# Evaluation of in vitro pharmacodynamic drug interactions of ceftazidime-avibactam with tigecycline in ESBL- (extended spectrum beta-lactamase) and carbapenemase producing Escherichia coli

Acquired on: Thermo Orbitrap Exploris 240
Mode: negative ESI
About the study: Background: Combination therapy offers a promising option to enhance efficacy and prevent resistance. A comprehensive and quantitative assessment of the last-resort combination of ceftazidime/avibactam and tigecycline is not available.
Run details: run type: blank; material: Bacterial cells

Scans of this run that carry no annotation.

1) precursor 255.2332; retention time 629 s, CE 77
146.1601, 5
255.2332, 100

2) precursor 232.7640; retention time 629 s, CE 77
70.0951, 7
132.8682, 68
134.8656, 100
154.9478, 9
214.9149, 21

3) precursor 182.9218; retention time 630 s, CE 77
59.0138, 8
60.8978, 4
83.0253, 100
114.9209, 15
182.9218, 14

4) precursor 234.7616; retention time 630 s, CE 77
59.0140, 18
125.1151, 7
132.8683, 18
134.8654, 100
136.8630, 48

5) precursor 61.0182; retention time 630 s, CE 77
48.0411, 1
61.0182, 100

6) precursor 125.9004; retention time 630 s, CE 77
51.9820, 2
72.3848, 2
86.5186, 2
97.7324, 2
125.9001, 100

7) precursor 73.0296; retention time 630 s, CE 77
51.4299, 7
73.0296, 100

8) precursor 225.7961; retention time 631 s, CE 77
123.9023, 26
125.9000, 100
127.8976, 22
225.7962, 27

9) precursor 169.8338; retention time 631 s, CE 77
132.8680, 30
134.8655, 100
169.8342, 21

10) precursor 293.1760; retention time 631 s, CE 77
158.0190, 12
186.8541, 12
220.1477, 65
221.1548, 100
236.1052, 84

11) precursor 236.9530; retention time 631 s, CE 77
59.0142, 10
99.9260, 24
114.9363, 40
116.9287, 100
134.8660, 11
136.8629, 28
205.7645, 5

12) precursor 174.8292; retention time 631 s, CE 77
42.7965, 17
59.4392, 22
95.3798, 18
100.2717, 16
138.6423, 18
174.8283, 100

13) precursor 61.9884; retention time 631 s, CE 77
45.9935, 7
61.9885, 100

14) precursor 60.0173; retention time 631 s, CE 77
59.0140, 1
60.0173, 100

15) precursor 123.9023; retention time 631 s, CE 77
66.0349, 1
66.0394, 1
88.9200, 1
123.9023, 100

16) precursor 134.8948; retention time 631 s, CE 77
99.9259, 17
134.8945, 100

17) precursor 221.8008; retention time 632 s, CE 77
123.9023, 100
221.8008, 15

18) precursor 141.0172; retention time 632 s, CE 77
59.0139, 100

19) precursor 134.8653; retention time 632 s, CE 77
99.9261, 4
134.8656, 100

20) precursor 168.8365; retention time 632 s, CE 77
42.7279, 10
58.4413, 10
58.6754, 9
88.6054, 9
114.6760, 9
168.8367, 100

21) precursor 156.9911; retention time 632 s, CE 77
59.0139, 100
112.9230, 24

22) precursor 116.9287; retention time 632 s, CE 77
43.3038, 2
51.1138, 2
91.7183, 2
92.0196, 2
99.9260, 33
116.9287, 100

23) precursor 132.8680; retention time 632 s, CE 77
132.8340, 1
132.8420, 1
132.8681, 100
132.8887, 1
132.9007, 1

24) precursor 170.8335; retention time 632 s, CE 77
41.3179, 5
44.7028, 5
48.6271, 5
73.1206, 6
81.9219, 5
143.3427, 6
153.3596, 6
170.8337, 100

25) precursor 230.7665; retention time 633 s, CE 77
132.8682, 100
141.6920, 6
179.1155, 8
199.6893, 7

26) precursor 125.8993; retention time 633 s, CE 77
54.6737, 1
71.4623, 1
76.3125, 1
78.6477, 1
114.3204, 2
125.9001, 100

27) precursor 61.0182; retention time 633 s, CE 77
61.0182, 100

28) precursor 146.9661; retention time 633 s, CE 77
61.9885, 100

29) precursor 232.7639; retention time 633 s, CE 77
59.0140, 7
60.8959, 6
132.8682, 71
134.8656, 100
144.9172, 7
214.9144, 18
232.7645, 9

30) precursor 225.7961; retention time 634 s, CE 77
123.9023, 26
125.9000, 100
127.8976, 25
225.7961, 26

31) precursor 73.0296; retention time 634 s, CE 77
48.2519, 7
73.0297, 100

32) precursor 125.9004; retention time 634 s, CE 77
57.7932, 1
58.4762, 1
89.4657, 1
125.9000, 100

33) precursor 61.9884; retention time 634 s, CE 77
45.9935, 6
61.9885, 100

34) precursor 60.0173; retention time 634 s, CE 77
60.0173, 100

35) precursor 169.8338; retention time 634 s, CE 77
132.8679, 31
134.8657, 100
169.8347, 13

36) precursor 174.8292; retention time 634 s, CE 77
51.8769, 23
58.7173, 21
61.5981, 22
65.7879, 20
78.3846, 20
114.7069, 23
174.8286, 100

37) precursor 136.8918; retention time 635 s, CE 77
58.0189, 3
59.0137, 7
99.9262, 11
136.8917, 100

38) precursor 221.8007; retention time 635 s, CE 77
123.9023, 100
221.8009, 17

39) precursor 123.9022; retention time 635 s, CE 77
41.0146, 1
55.0787, 1
123.9023, 100

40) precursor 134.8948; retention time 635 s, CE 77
99.9259, 13
134.8945, 100

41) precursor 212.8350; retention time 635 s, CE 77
114.9365, 100
123.9024, 39
212.8354, 15

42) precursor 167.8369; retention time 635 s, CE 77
132.8682, 100
167.8374, 8

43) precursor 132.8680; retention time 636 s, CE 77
132.8416, 1
132.8474, 1
132.8681, 100
132.8957, 1
132.9008, 1

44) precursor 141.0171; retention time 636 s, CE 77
59.0139, 100

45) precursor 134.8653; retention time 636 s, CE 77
99.9259, 3
134.8657, 100

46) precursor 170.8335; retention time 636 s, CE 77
40.1262, 6
40.8567, 6
47.7198, 6
62.7856, 6
88.7947, 7
170.8335, 100

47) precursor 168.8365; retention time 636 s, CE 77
160.6539, 10
168.8362, 100

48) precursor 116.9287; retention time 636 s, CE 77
69.5013, 2
75.7060, 2
86.5960, 2
99.9260, 33
116.9287, 100

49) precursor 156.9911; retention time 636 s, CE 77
54.0230, 6
59.0139, 100
112.9228, 32

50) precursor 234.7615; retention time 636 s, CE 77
59.0141, 37
114.9346, 12
132.8683, 17
134.8655, 100
136.8631, 55
157.9266, 9
212.2717, 10

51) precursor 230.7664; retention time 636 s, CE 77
54.1429, 7
54.8970, 8
57.4394, 8
80.4066, 8
130.0666, 7
132.8680, 100
139.5588, 7
